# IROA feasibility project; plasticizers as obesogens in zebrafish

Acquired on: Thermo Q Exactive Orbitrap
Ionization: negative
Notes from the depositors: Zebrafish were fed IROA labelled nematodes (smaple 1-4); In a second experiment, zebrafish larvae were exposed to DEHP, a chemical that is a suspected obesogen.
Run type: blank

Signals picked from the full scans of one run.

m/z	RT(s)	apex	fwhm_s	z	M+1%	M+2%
86.024	42	1.4e4	3	-	-	-
89.076	42	6.4e4	3	-	-	-
240.910	42	5.6e4	3	-	-	-
208.917	42	3.0e4	23	-	-	-
248.919	42	2.5e4	3	-	-	-
210.932	42	2.0e4	2	-	-	-
227.900	42	1.5e4	2	-	-	-
154.928	42	1.2e4	6	-	-	-
96.009	42	1.1e4	6	-	-	-
162.988	42	9.8e3	2	-	-	-
166.924	42	3.9e4	4	-	-	-
136.932	42	3.2e4	3	-	-	-
94.980	42	2.8e4	3	-	-	-
288.950	42	2.2e4	2	-	-	-
180.900	42	1.6e4	3	-	-	-
130.957	42	1.4e4	2	-	-	-
252.906	42	1.2e4	1	-	-	-
346.887	42	1.2e4	5	-	-	-
100.988	43	4.5e4	1	-	-	-
178.884	43	2.5e4	2	-	-	-
170.833	43	2.4e4	2	-	-	-
138.031	43	1.9e4	3	-	-	-
92.928	43	1.7e4	2	-	-	-
172.830	43	1.6e4	2	-	-	-
230.899	43	1.4e4	4	-	-	-
168.836	43	1.4e4	2	-	-	-
308.930	43	1.2e4	3	-	-	-
136.910	43	9.8e3	1	-	-	-
171.910	43	1.3e4	1	-	-	-
170.974	43	3.2e4	4	-	-	-
210.972	43	2.4e4	1	-	-	-
260.969	43	2.0e4	2	-	-	-
138.987	44	1.5e4	1	-	-	-
194.925	44	1.0e4	2	-	-	-
162.839	44	3.1e4	2	-	-	-
277.984	44	2.3e4	5	-	-	-
170.921	44	1.4e4	3	-	-	-
244.972	44	1.1e4	3	-	-	-
160.842	44	2.5e4	4	-	-	-
258.971	44	2.2e4	2	-	-	-
109.008	44	1.4e4	2	-	-	-
148.990	44	3.9e4	3	-	-	-
188.984	44	3.8e4	3	-	-	-
197.985	44	3.5e4	3	-	-	-
189.005	44	3.5e4	2	-	-	-
178.018	44	1.7e4	2	-	-	-
188.001	44	1.5e4	1	-	-	-
213.018	44	8.2e4	3	-	-	-
235.005	44	8.2e4	2	-	-	-
218.993	44	7.5e4	3	-	-	-
215.996	44	6.5e4	4	-	-	-
217.997	44	6.4e4	3	-	-	-
290.015	44	6.3e4	2	-	-	-
174.986	44	5.9e4	3	-	-	-
291.012	44	5.5e4	2	-	-	-
230.975	44	5.3e4	3	-	-	-
204.017	44	4.3e4	2	-	-	-
160.990	44	3.7e4	3	-	-	-
186.970	44	3.6e4	1	-	-	-
131.013	44	3.3e4	2	-	-	-
258.021	44	3.0e4	2	-	-	-
179.014	44	2.8e4	2	-	-	-
302.899	44	2.4e4	1	-	-	-
263.035	44	2.2e4	1	-	-	-
227.996	44	2.1e4	2	-	-	-
103.024	44	2.1e4	2	-	-	-
261.041	44	2.1e4	1	-	-	-
196.986	44	1.9e4	1	-	-	-
171.009	44	1.8e4	3	-	-	-
214.999	44	1.7e4	3	-	-	-
175.021	44	1.6e4	1	-	-	-
102.005	44	1.5e4	2	-	-	-
158.991	44	1.5e4	2	-	-	-
174.024	44	1.5e4	1	-	-	-
159.009	44	1.4e4	1	-	-	-
152.019	44	1.4e4	1	-	-	-
248.987	44	1.4e4	1	-	-	-
234.008	45	8.3e4	2	-	-	-
245.012	45	7.7e4	2	-	-	-
151.022	45	5.9e4	3	-	-	-
121.012	45	3.8e4	2	-	-	-
274.982	45	3.6e4	2	-	-	-
289.020	45	3.3e4	1	-	-	-
233.012	45	3.2e4	2	-	-	-
262.038	45	3.1e4	1	-	-	-
218.030	45	3.1e4	2	-	-	-
273.986	45	3.0e4	2	-	-	-
140.994	45	2.9e4	2	-	-	-
278.015	45	2.7e4	2	-	-	-
219.028	45	2.7e4	1	-	-	-
178.997	45	2.7e4	3	-	-	-
212.022	45	2.5e4	2	-	-	-
279.011	45	2.3e4	2	-	-	-
216.012	45	2.2e4	2	-	-	-
172.989	45	1.8e4	2	-	-	-
126.000	45	1.8e4	2	-	-	-
176.022	45	1.6e4	1	-	-	-
191.997	45	1.6e4	2	-	-	-
217.035	45	1.5e4	2	-	-	-
200.009	45	1.5e4	1	-	-	-
120.016	45	1.5e4	2	-	-	-
175.009	45	1.4e4	1	-	-	-
107.012	45	1.4e4	3	-	-	-
188.018	45	1.2e4	3	-	-	-
88.901	45	7.3e4	1	-	-	-
150.026	45	3.4e4	2	-	-	-
147.008	45	2.4e4	2	-	-	-
257.025	45	2.1e4	2	-	-	-
216.999	45	1.9e4	2	-	-	-
153.015	45	1.8e4	1	-	-	-
185.972	45	1.7e4	2	-	-	-
137.006	45	1.5e4	2	-	-	-
146.026	45	1.3e4	3	-	-	-
172.005	45	5.3e4	4	-	-	-
173.990	45	3.3e4	3	-	-	-
229.980	45	2.2e4	2	-	-	-
218.976	45	1.8e4	2	-	-	-
324.985	45	1.6e4	3	-	-	-
144.945	45	1.6e4	3	-	-	-
173.965	45	1.5e4	2	-	-	-
200.001	45	1.5e4	2	-	-	-
216.979	45	1.3e4	2	-	-	-
243.990	45	1.3e4	3	-	-	-
256.028	45	1.2e4	1	-	-	-
231.978	45	5.7e4	5	-	-	-
191.946	45	3.2e4	1	-	-	-
184.006	45	1.8e4	2	-	-	-
178.001	45	1.4e4	3	-	-	-
206.983	45	1.3e4	3	-	-	-
129.976	46	2.5e4	2	-	-	-
231.932	46	2.2e4	9	-	-	-
195.811	46	1.5e4	1	-	-	-
192.994	46	2.1e4	3	-	-	-
197.807	46	2.0e4	1	-	-	-
198.917	46	1.2e4	2	-	-	-
146.966	46	1.9e4	2	-	-	-
100.988	46	3.7e4	1	-	-	-
118.965	46	1.8e4	5	-	-	-
133.994	47	1.8e4	4	-	-	-
160.006	47	1.2e4	2	-	-	-
320.886	47	1.2e4	5	-	-	-
119.947	47	1.5e4	2	-	-	-
219.893	47	2.7e4	4	-	-	-
226.928	47	2.0e4	6	-	-	-
334.877	47	1.4e4	2	-	-	-
150.983	47	1.3e4	2	-	-	-
299.859	48	1.5e4	1	-	-	-
198.894	48	1.8e4	2	-	-	-
316.947	49	1.7e4	1	-	-	-
229.916	49	1.6e4	1	-	-	-
100.988	49	5.7e4	5	-	-	-
174.004	49	1.5e4	2	-	-	-
310.917	49	1.4e4	3	-	-	-
110.036	49	1.4e4	1	-	-	-
105.019	50	1.2e4	2	-	-	-
146.966	50	9.5e3	3	-	-	-
152.986	50	1.2e4	2	-	-	-
116.025	51	1.3e4	2	-	-	-
119.947	51	1.2e4	2	-	-	-
524.862	52	1.4e4	5	-	-	-
308.930	52	1.7e4	5	-	-	-
305.941	52	1.2e4	4	-	-	-
171.020	52	1.2e4	2	-	-	-
138.031	53	2.0e4	8	-	-	-
102.949	53	1.5e4	1	-	-	-
219.893	53	2.0e4	3	-	-	-
112.989	53	2.1e4	2	-	-	-
117.019	53	9.4e3	9	-	-	-
100.988	54	5.9e4	2	-	-	-
154.946	54	1.3e4	2	-	-	-
146.009	54	2.1e4	8	-	-	-
116.025	54	1.5e4	2	-	-	-
419.906	55	1.3e4	3	-	-	-
302.899	55	1.9e4	6	-	-	-
269.855	55	1.2e4	3	-	-	-
196.941	56	1.9e4	4	-	-	-
178.884	56	1.5e4	1	-	-	-
238.878	56	1.9e4	7	-	-	-
352.931	56	1.6e4	2	-	-	-
112.989	57	1.5e4	1	-	-	-
99.019	57	2.4e4	3	-	-	-
155.991	57	1.3e4	2	-	-	-
149.009	58	2.8e4	10	-	-	-
252.907	58	1.2e4	1	-	-	-
127.999	58	1.7e4	4	-	-	-
100.988	58	6.0e4	6	-	-	-
89.076	58	4.8e4	4	-	-	-
127.015	58	1.9e4	1	-	-	-
170.833	58	1.2e4	3	-	-	-
126.944	58	1.2e4	4	-	-	-
229.963	59	1.7e4	2	-	-	-
128.035	59	1.5e4	1	-	-	-
378.918	59	1.3e4	5	-	-	-
434.869	59	1.3e4	1	-	-	-
116.950	59	1.2e4	3	-	-	-
162.839	60	2.1e4	1	-	-	-
91.093	60	1.3e4	2	-	-	-
642.858	60	1.2e4	4	-	-	-
117.114	60	1.2e4	2	-	-	-
372.901	60	1.2e4	3	-	-	-
313.946	61	1.5e4	1	-	-	-
117.016	61	1.2e4	21	-	-	-
212.966	61	1.4e4	1	-	-	-
168.926	61	1.3e4	2	-	-	-
170.921	61	1.4e4	2	-	-	-
128.010	61	1.2e4	3	-	-	-
114.990	61	1.9e4	3	-	-	-
219.893	61	2.1e4	2	-	-	-
112.989	62	2.3e4	2	-	-	-
198.894	62	2.1e4	4	-	-	-
238.891	62	5.6e4	309	-	-	-
238.878	62	2.2e4	3	-	-	-
100.988	62	6.1e4	5	-	-	-
286.934	62	1.9e4	6	-	-	-
344.880	62	1.7e4	4	-	-	-
199.937	62	1.3e4	3	-	-	-
126.944	63	1.2e4	6	-	-	-
87.019	63	1.1e4	8	-	-	-
202.950	63	9.3e3	6	-	-	-
97.040	63	1.3e4	2	-	-	-
340.937	64	2.1e4	9	-	-	-
378.918	64	1.1e4	6	-	-	-
144.923	64	2.7e4	22	-	-	-
270.917	64	1.2e4	1	-	-	-
112.989	65	1.9e4	3	-	-	-
310.917	65	1.2e4	2	-	-	-
90.980	65	1.2e4	15	-	-	-
129.976	65	1.2e4	2	-	-	-
146.966	65	9.5e3	3	-	-	-
100.988	66	6.1e4	1	-	-	-
238.878	66	2.3e4	1	-	-	-
302.899	66	1.8e4	8	-	-	-
231.978	66	1.8e4	1	-	-	-
120.002	66	1.8e4	2	-	-	-
96.009	66	1.2e4	1	-	-	-
310.917	66	1.2e4	3	-	-	-
119.947	67	1.2e4	4	-	-	-
89.076	67	8.1e4	1	-	-	-
100.988	67	6.0e4	5	-	-	-
352.931	67	1.8e4	2	-	-	-
118.966	68	1.6e4	2	-	-	-
87.019	68	1.3e4	4	-	-	-
320.924	68	1.3e4	4	-	-	-
269.854	69	1.2e4	2	-	-	-
154.974	69	1.4e4	1	-	-	-
536.897	69	1.5e4	1	-	-	-
316.947	69	1.4e4	2	-	-	-
197.940	69	1.7e4	3	-	-	-
180.900	69	1.5e4	5	-	-	-
244.925	70	1.5e4	2	-	-	-
170.974	70	1.3e4	3	-	-	-
232.902	70	8.4e4	315	-	-	-
160.918	70	2.2e4	10	-	-	-
97.040	70	1.3e4	3	-	-	-
196.941	71	2.0e4	1	-	-	-
144.945	71	1.7e4	4	-	-	-
299.859	71	1.5e4	4	-	-	-
198.894	71	1.9e4	2	-	-	-
116.949	71	1.1e4	7	-	-	-
246.970	72	2.3e4	5	-	-	-
242.907	72	1.5e4	1	-	-	-
128.010	72	1.2e4	2	-	-	-
100.988	72	5.8e4	3	-	-	-
180.999	72	1.9e4	1	-	-	-
440.885	72	2.6e4	2	-	-	-
111.020	72	1.8e4	4	-	-	-
346.888	72	1.2e4	2	-	-	-
152.958	73	1.3e4	2	-	-	-
157.011	73	3.0e4	2	-	-	-
136.932	73	1.9e4	2	-	-	-
269.854	73	1.4e4	1	-	-	-
218.982	73	1.3e4	2	-	-	-
434.867	73	1.2e4	1	-	-	-
219.893	74	2.7e4	3	-	-	-
198.894	74	2.5e4	1	-	-	-
127.999	74	2.0e4	9	-	-	-
330.922	74	1.8e4	3	-	-	-
176.952	74	1.3e4	2	-	-	-
97.040	74	1.1e4	3	-	-	-
99.019	74	2.3e4	10	-	-	-
199.981	74	1.6e4	2	-	-	-
298.916	74	2.2e4	8	-	-	-
174.004	74	1.6e4	1	-	-	-
126.944	74	1.4e4	4	-	-	-
372.901	74	1.3e4	3	-	-	-
86.024	74	1.2e4	1	-	-	-
117.017	74	1.1e4	13	-	-	-
102.020	75	3.0e4	12	-	-	-
146.009	75	2.6e4	14	-	-	-
113.035	75	2.2e4	6	-	-	-
134.009	75	1.5e4	1	-	-	-
263.939	75	2.2e4	4	-	-	-
178.884	75	1.7e4	1	-	-	-
100.988	75	5.9e4	3	-	-	-
116.035	75	1.7e4	5	-	-	-
201.015	75	1.5e4	6	-	-	-
170.921	75	1.3e4	1	-	-	-
88.899	76	8.6e4	6	-	-	-
89.074	76	8.2e4	1	-	-	-
230.975	76	1.8e4	2	-	-	-
256.902	76	2.0e4	5	-	-	-
142.014	76	1.2e4	3	-	-	-
117.017	76	1.0e4	14	-	-	-
149.009	77	3.0e4	13	-	-	-
126.944	77	1.4e4	1	-	-	-
155.991	77	1.4e4	3	-	-	-
100.988	77	5.3e4	1	-	-	-
86.007	77	1.7e4	2	-	-	-
129.031	77	1.2e4	3	-	-	-
88.901	78	8.3e4	1	-	-	-
141.030	78	2.0e4	8	-	-	-
84.008	78	6.4e4	44	-	-	-
171.020	78	1.3e4	3	-	-	-
100.988	78	5.9e4	3	-	-	-
112.989	78	1.8e4	2	-	-	-
103.999	78	1.8e4	4	-	-	-
158.009	78	1.7e4	3	-	-	-
138.031	79	2.1e4	14	-	-	-
270.917	79	1.3e4	5	-	-	-
87.019	80	1.3e4	3	-	-	-
136.909	80	1.2e4	4	-	-	-
226.928	80	1.9e4	9	-	-	-
202.950	80	1.2e4	6	-	-	-
91.995	80	1.2e4	2	-	-	-
100.988	80	5.8e4	1	-	-	-
78.958	80	2.5e4	12	-	-	-
116.949	80	1.6e4	6	-	-	-
231.956	80	1.6e4	5	-	-	-
88.901	81	6.7e4	1	-	-	-
274.352	81	1.2e4	3	-	-	-
140.980	81	1.6e4	1	-	-	-
189.999	82	2.2e4	3	-	-	-
100.985	82	2.5e4	3	-	-	-
114.989	82	1.7e4	2	-	-	-
92.025	82	3.2e4	23	-	-	-
157.979	82	2.1e4	3	-	-	-
314.907	82	1.2e4	2	-	-	-
120.002	83	1.7e4	2	-	-	-
320.924	83	1.1e4	2	-	-	-
100.988	83	6.6e4	3	-	-	-
101.007	83	2.2e4	3	-	-	-
252.906	83	1.5e4	2	-	-	-
310.917	83	1.3e4	5	-	-	-
308.930	84	2.2e4	2	-	-	-
198.894	84	2.4e4	2	-	-	-
238.877	84	2.2e4	6	-	-	-
180.899	84	1.4e4	2	-	-	-
334.877	85	1.3e4	4	-	-	-
180.999	85	1.6e4	2	-	-	-
440.884	86	2.0e4	5	-	-	-
212.966	86	1.6e4	2	-	-	-
208.937	86	1.2e4	8	-	-	-
215.994	86	1.7e4	1	-	-	-
82.971	86	1.6e4	2	-	-	-
112.989	86	1.6e4	2	-	-	-
100.988	87	6.0e4	3	-	-	-
197.940	87	2.0e4	1	-	-	-
230.975	88	1.9e4	1	-	-	-
84.009	88	4.4e4	30	-	-	-
110.036	88	1.3e4	3	-	-	-
199.981	88	1.3e4	3	-	-	-
196.941	88	1.7e4	2	-	-	-
100.988	89	6.2e4	3	-	-	-
219.893	89	2.1e4	4	-	-	-
116.035	89	1.5e4	2	-	-	-
154.974	89	1.3e4	2	-	-	-
141.030	89	1.5e4	6	-	-	-
117.115	90	1.7e4	1	-	-	-
524.862	90	1.4e4	1	-	-	-
180.900	90	1.3e4	6	-	-	-
91.093	90	1.3e4	1	-	-	-
90.912	90	1.2e4	1	-	-	-
642.857	90	1.4e4	2	-	-	-
202.950	91	1.3e4	11	-	-	-
144.975	91	2.9e4	3	-	-	-
144.945	91	1.6e4	2	-	-	-
256.902	91	2.7e4	13	-	-	-
219.893	91	2.0e4	3	-	-	-
299.859	91	1.6e4	1	-	-	-
116.949	91	1.3e4	7	-	-	-
199.937	91	1.4e4	3	-	-	-
144.992	92	1.2e4	3	-	-	-
110.036	92	1.2e4	4	-	-	-
229.963	92	1.7e4	2	-	-	-
310.917	92	1.3e4	6	-	-	-
117.114	92	1.2e4	1	-	-	-
269.854	93	1.4e4	2	-	-	-
115.015	93	2.2e4	4	-	-	-
129.976	93	1.3e4	3	-	-	-
440.886	93	1.8e4	3	-	-	-
302.898	94	1.9e4	3	-	-	-
206.972	94	1.2e4	3	-	-	-
352.931	95	1.8e4	3	-	-	-
344.880	95	1.9e4	2	-	-	-
298.916	95	1.9e4	4	-	-	-
220.948	96	1.1e4	2	-	-	-
100.985	96	2.3e4	8	-	-	-
160.842	97	1.9e4	3	-	-	-
117.019	97	1.3e4	2	-	-	-
146.009	97	2.0e4	3	-	-	-
